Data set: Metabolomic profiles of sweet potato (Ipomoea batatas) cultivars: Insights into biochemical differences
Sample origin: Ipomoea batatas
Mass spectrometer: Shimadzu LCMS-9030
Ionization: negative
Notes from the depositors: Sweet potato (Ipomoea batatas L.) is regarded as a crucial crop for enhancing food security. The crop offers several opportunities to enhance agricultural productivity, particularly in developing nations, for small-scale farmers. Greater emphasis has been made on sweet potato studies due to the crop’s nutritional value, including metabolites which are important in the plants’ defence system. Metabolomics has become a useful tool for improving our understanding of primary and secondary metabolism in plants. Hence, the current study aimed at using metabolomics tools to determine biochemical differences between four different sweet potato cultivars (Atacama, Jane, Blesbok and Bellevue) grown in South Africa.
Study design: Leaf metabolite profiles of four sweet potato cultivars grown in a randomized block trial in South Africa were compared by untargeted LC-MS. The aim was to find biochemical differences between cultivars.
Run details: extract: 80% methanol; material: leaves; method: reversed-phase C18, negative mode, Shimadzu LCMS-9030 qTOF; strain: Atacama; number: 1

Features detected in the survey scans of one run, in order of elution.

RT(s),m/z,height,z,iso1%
276,371.078,1.8e3,-,-
276,590.328,1.4e3,-,-
276,661.252,1.0e3,-,-
277,343.002,4.1e3,-,-
277,839.059,3.1e3,1,37
277,839.185,1.8e3,-,-
277,517.212,1.7e3,1,32
277,561.272,1.7e3,-,-
277,547.313,1.4e3,-,-
277,423.189,1.0e3,-,-
277,428.176,2.0e3,-,-
277,577.284,1.9e3,-,-
277,909.158,2.5e3,1,55
277,591.117,1.2e3,-,-
277,649.280,1.1e3,-,-
277,620.265,1.0e3,-,-
277,379.198,1.0e3,-,-
278,482.999,1.3e3,-,-
278,313.073,2.6e3,1,23
278,396.031,1.5e3,-,-
278,509.257,1.0e3,-,-
279,461.017,3.2e3,-,-
279,415.011,1.8e3,-,-
279,659.237,1.0e3,-,-
279,313.001,2.1e3,-,-
279,713.362,2.0e3,1,46
279,561.195,1.2e3,-,-
279,423.183,1.0e3,-,-
279,431.229,1.0e3,-,-
279,480.212,1.1e3,-,-
280,592.250,2.3e3,1,39
280,396.012,1.6e3,-,-
280,521.209,1.5e3,-,-
280,875.416,9.8e2,-,-
281,537.103,4.2e3,-,-
281,179.035,3.7e3,-,-
281,645.258,1.3e3,-,-
281,503.251,2.2e3,-,-
282,919.442,2.1e3,1,55
282,343.002,1.1e3,-,-
282,519.131,1.8e3,1,47
282,549.236,3.8e3,1,37
282,396.012,1.4e3,-,-
282,512.963,9.9e2,-,-
282,519.225,4.3e3,1,30
283,481.203,2.4e3,-,-
283,555.108,1.1e3,-,-
283,407.055,1.0e3,-,-
283,488.981,2.4e3,-,-
283,329.234,1.6e3,-,-
284,757.388,1.0e3,-,-
284,322.203,1.0e3,-,-
285,683.274,3.3e3,-,-
286,648.276,3.0e3,-,-
286,538.106,1.4e3,-,-
286,603.283,3.1e3,1,35
286,591.303,2.1e3,-,-
286,728.267,2.0e3,1,40
286,581.271,1.3e3,-,-
286,741.358,1.0e3,-,-
286,684.277,1.4e3,-,-
287,477.215,1.4e3,-,-
287,575.215,1.0e3,-,-
287,592.307,1.0e3,-,-
287,525.271,1.2e3,-,-
288,577.288,3.9e3,1,33
288,619.263,2.0e3,2,54
288,589.287,1.4e3,-,-
288,579.260,1.4e3,-,-
288,219.051,1.3e3,-,-
288,299.133,1.0e3,-,-
288,567.259,1.8e3,-,-
289,659.264,1.1e3,-,-
289,539.214,2.3e3,-,-
289,321.138,3.5e3,-,-
290,223.111,2.1e3,-,-
290,495.224,1.2e3,-,-
290,285.207,1.4e3,-,-
291,239.129,1.6e3,-,-
292,287.223,2.7e3,-,-
292,442.191,1.4e3,-,-
292,598.281,1.2e3,1,50
293,221.155,1.1e3,-,-
293,236.105,2.0e3,-,-
293,711.269,1.2e3,-,-
294,361.164,2.4e3,1,20
294,565.270,1.6e3,-,-
295,503.099,2.6e3,-,-
296,309.172,1.1e3,-,-
296,504.103,1.1e3,-,-
296,325.072,1.1e3,-,-
298,889.430,1.0e3,-,-
298,417.193,1.0e3,-,-
298,509.238,1.3e3,-,-
298,621.216,1.3e3,-,-
298,585.166,1.3e3,-,-
298,619.096,9.8e2,-,-
299,971.488,1.7e3,1,57
299,194.082,1.3e3,-,-
299,554.231,1.1e3,-,-
299,567.223,3.5e3,1,36
299,583.217,3.4e3,-,-
299,441.250,1.4e3,-,-
299,553.228,3.3e3,-,-
299,584.220,1.2e3,-,-
300,581.240,1.0e3,-,-
300,597.233,1.4e3,-,-
300,261.113,1.4e3,-,-
302,571.314,1.8e3,-,-
302,519.131,1.2e3,-,-
303,738.366,1.5e3,1,33
303,691.356,1.3e3,-,-
304,435.217,1.4e3,-,-
304,727.333,1.3e3,-,-
304,737.362,3.4e3,-,-
306,573.329,2.2e3,1,34
307,648.276,1.1e3,-,-
308,522.280,2.3e3,-,-
308,589.280,1.3e3,-,-
308,603.283,1.6e3,1,45
309,647.272,2.8e3,-,-
309,494.225,2.2e3,-,-
310,524.296,2.9e3,-,-
310,558.121,1.3e3,-,-
311,559.273,1.6e3,-,-
312,697.367,2.9e3,-,-
313,698.370,1.3e3,-,-
314,904.451,1.3e3,-,-
314,609.264,1.0e3,-,-
315,593.265,3.3e3,1,34
315,593.132,2.4e3,1,42
315,903.446,2.2e3,-,-
315,253.103,1.9e3,-,-
315,329.234,9.8e2,-,-
317,549.105,2.1e3,1,44
317,576.312,1.6e3,-,-
317,561.275,1.2e3,-,-
318,565.280,2.9e3,1,32
318,529.303,1.5e3,1,40
318,653.443,1.4e3,1,45
318,567.278,1.1e3,-,-
320,501.272,1.4e3,-,-
323,286.239,3.4e3,-,-
324,573.293,1.0e3,-,-
325,573.286,1.2e3,-,-
325,309.207,4.1e3,1,21
325,505.282,1.7e3,-,-
325,447.135,3.2e3,1,25
325,471.261,1.6e3,-,-
326,507.297,1.7e3,-,-
327,375.182,1.4e3,-,-
327,479.265,1.1e3,-,-
329,553.092,1.1e3,-,-
329,387.287,1.3e3,-,-
330,463.202,2.1e3,1,29
330,537.308,9.8e2,-,-
332,551.264,9.8e2,-,-
332,561.293,1.9e3,-,-
333,429.250,1.1e3,-,-
337,693.335,1.9e3,-,-
339,461.232,3.3e3,-,-
340,233.155,1.9e3,1,28
342,269.131,1.7e3,-,-
342,717.293,1.1e3,-,-
342,353.179,1.6e3,-,-
344,174.828,1.4e3,-,-
346,431.245,3.2e3,1,33
348,277.145,1.5e3,-,-
348,433.259,2.1e3,1,29
349,549.239,1.5e3,-,-
353,168.836,2.1e3,-,-
353,341.179,1.2e3,-,-
354,531.282,1.8e3,1,36
354,707.351,3.3e3,1,36
355,315.255,1.5e3,-,-
356,695.351,1.7e3,-,-
357,112.985,1.4e3,-,-
357,661.277,3.5e3,1,37
358,293.178,1.3e3,-,-
358,170.833,3.3e3,-,-
359,172.831,2.8e3,-,-
359,673.216,1.4e3,-,-
360,174.956,1.3e3,-,-
361,741.148,1.6e3,-,-
361,389.198,2.1e3,-,-
361,463.248,2.1e3,-,-
361,294.216,2.3e3,-,-
361,515.264,1.1e3,-,-
362,720.355,1.0e3,-,-
363,529.257,4.4e3,1,34
363,883.421,2.2e3,1,50
363,497.233,1.5e3,-,-
364,719.351,2.7e3,-,-
365,531.258,2.6e3,-,-
365,559.269,1.0e3,-,-
365,499.247,3.5e3,1,34
365,250.145,3.2e3,-,-
365,526.268,1.2e3,-,-
366,501.244,1.7e3,-,-
366,311.169,9.9e2,-,-
366,315.254,1.4e3,-,-
366,355.196,1.4e3,-,-
366,545.254,1.1e3,-,-
367,719.223,4.3e3,1,62
367,983.598,1.0e3,-,-
367,721.224,1.6e3,-,-
367,577.257,1.4e3,-,-
368,325.185,1.0e3,-,-
368,576.258,2.5e3,-,-
370,298.807,1.1e3,-,-
370,551.254,2.0e3,-,-
370,333.135,1.1e3,-,-
371,545.298,2.2e3,1,45
371,547.270,2.1e3,1,41
371,769.215,1.1e3,-,-
371,733.239,1.6e3,1,49
371,267.145,2.0e3,-,-
372,944.523,2.0e3,-,-
372,713.151,1.3e3,-,-
372,723.476,1.2e3,-,-
372,711.903,1.2e3,-,-
372,781.324,2.5e3,-,-
372,715.619,1.7e3,-,-
372,779.374,1.6e3,1,49
372,716.815,1.3e3,-,-
372,675.548,1.2e3,-,-
372,712.962,1.0e3,-,-
372,724.259,3.2e3,-,-
372,724.004,1.5e3,-,-
372,724.105,1.5e3,-,-
372,676.203,1.4e3,-,-
372,717.074,1.1e3,-,-
372,711.796,1.1e3,-,-
373,723.276,3.9e3,-,-
373,397.048,2.0e3,-,-
373,724.544,1.8e3,-,-
373,715.437,1.7e3,-,-
373,715.720,1.5e3,1,48
373,465.263,1.3e3,-,-
373,714.971,1.2e3,2,95
373,718.361,1.2e3,-,-
373,717.699,1.1e3,-,-
373,724.803,1.1e3,-,-
373,712.032,1.1e3,-,-
373,716.133,1.1e3,-,-
373,765.390,2.1e3,-,-
373,497.253,1.3e3,-,-
373,715.904,1.3e3,-,-
373,716.268,1.3e3,-,-
373,724.772,1.2e3,3,101
373,724.699,1.1e3,-,-
373,718.790,1.1e3,-,-
373,712.438,9.9e2,-,-
373,721.865,3.8e3,-,-
373,722.747,3.6e3,-,-
373,277.217,2.4e3,1,22
373,724.487,2.0e3,-,-
373,724.523,2.0e3,-,-
373,717.953,1.8e3,-,-
373,716.426,1.6e3,-,-
373,717.041,1.3e3,-,-
373,745.331,1.2e3,-,-
373,867.426,1.0e3,-,-
373,677.289,9.9e2,-,-
373,443.141,4.0e3,-,-
373,723.470,2.6e3,3,102
373,722.936,2.1e3,2,121
373,715.212,2.1e3,-,-
373,724.071,1.6e3,-,-
373,716.163,1.4e3,-,-
373,713.431,1.4e3,-,-
373,711.991,1.4e3,-,-
373,715.872,1.2e3,-,-
373,721.161,1.1e3,-,-
373,920.354,1.1e3,-,-
373,725.164,1.0e3,2,72
373,714.448,1.0e3,3,111
373,723.745,3.4e3,2,103
373,723.612,2.1e3,-,-
373,723.873,1.9e3,-,-
373,726.375,1.6e3,-,-
373,713.026,1.4e3,1,58
373,714.931,1.4e3,-,-
373,713.987,1.2e3,-,-
373,716.251,1.1e3,-,-
373,726.655,1.0e3,-,-
373,718.274,9.8e2,3,114
374,722.656,4.1e3,-,-
374,723.254,4.0e3,2,77
374,722.812,3.9e3,2,126
374,724.453,3.3e3,2,49
374,724.328,2.6e3,2,55
374,725.033,1.8e3,-,-
374,760.352,1.6e3,-,-
374,724.987,1.6e3,3,87
374,716.604,1.6e3,-,-
374,277.153,1.4e3,-,-
374,715.943,1.4e3,2,107
374,785.279,1.3e3,1,64
374,718.206,1.2e3,-,-
374,718.582,1.2e3,-,-
374,712.995,1.1e3,-,-
374,715.687,1.1e3,2,101
374,719.826,1.1e3,-,-
374,717.550,1.1e3,-,-
374,718.687,1.0e3,-,-
374,723.034,3.6e3,-,-
374,721.764,3.4e3,-,-
374,722.779,3.4e3,1,72
374,718.052,1.7e3,-,-
374,743.346,1.6e3,1,47
374,713.282,1.6e3,-,-
374,723.571,1.5e3,-,-
374,724.906,1.4e3,-,-
374,712.425,1.3e3,-,-
374,792.363,1.2e3,-,-
374,716.839,1.2e3,-,-
374,712.207,1.2e3,-,-
374,724.424,1.1e3,-,-
374,715.828,1.0e3,-,-
374,716.039,9.9e2,-,-
374,723.290,4.2e3,2,58
374,722.623,3.2e3,-,-
374,398.139,2.6e3,-,-
374,712.077,2.1e3,-,-
374,783.281,1.8e3,-,-
374,676.169,1.6e3,-,-
374,725.269,1.5e3,2,50
374,716.904,1.5e3,2,60
374,461.152,1.3e3,-,-
374,720.357,1.3e3,-,-
374,765.359,1.3e3,-,-
374,719.004,1.0e3,3,124
374,719.199,9.9e2,-,-
374,722.684,3.6e3,-,-
374,722.875,3.2e3,-,-
374,713.183,1.8e3,-,-
374,715.437,1.7e3,-,-
374,713.061,1.5e3,-,-
374,718.167,1.4e3,-,-
374,676.550,1.4e3,-,-
374,717.141,1.3e3,-,-
374,725.419,1.2e3,-,-
374,715.614,9.9e2,-,-
375,723.224,4.5e3,-,-
375,722.589,3.2e3,-,-
375,723.697,2.2e3,2,125
375,723.533,1.7e3,-,-
375,715.493,1.6e3,1,62
375,725.495,1.5e3,1,47
375,801.370,1.2e3,-,-
375,720.521,1.2e3,-,-
375,712.124,1.2e3,-,-
375,725.236,1.1e3,2,53
375,713.748,1.1e3,3,90
375,803.273,1.0e3,-,-
375,717.314,1.0e3,-,-
375,723.066,4.1e3,-,-
375,718.259,1.4e3,-,-
375,724.866,1.4e3,-,-
375,721.140,1.3e3,-,-
375,716.628,1.1e3,-,-
375,920.858,9.9e2,-,-
375,715.184,9.8e2,-,-
375,805.324,2.9e3,1,42
375,718.039,1.5e3,-,-
375,725.456,1.3e3,-,-
375,718.099,1.3e3,-,-
375,725.606,1.1e3,-,-
375,715.863,1.1e3,-,-
375,712.927,1.1e3,-,-
375,713.928,1.0e3,-,-
375,718.476,1.0e3,-,-
375,723.134,4.3e3,1,39
375,724.295,2.9e3,-,-
375,716.217,1.3e3,-,-
375,713.118,1.3e3,-,-
376,723.656,2.3e3,-,-
376,715.069,1.3e3,2,71
376,759.288,1.2e3,-,-
376,716.728,1.2e3,-,-
376,676.239,1.0e3,-,-
376,675.182,1.6e3,-,-
376,778.289,1.3e3,-,-
376,724.425,1.2e3,-,-
376,714.117,1.1e3,-,-
376,717.995,1.1e3,-,-
376,725.572,1.0e3,3,81
376,724.612,1.0e3,-,-
376,724.650,1.0e3,-,-
376,851.325,9.9e2,-,-
376,675.443,1.3e3,-,-
376,715.412,1.0e3,-,-
376,724.038,2.2e3,-,-
376,723.971,2.1e3,-,-
376,712.010,1.3e3,-,-
376,725.289,1.2e3,-,-
376,765.257,1.1e3,-,-
376,766.252,9.8e2,-,-
376,774.279,4.2e3,-,-
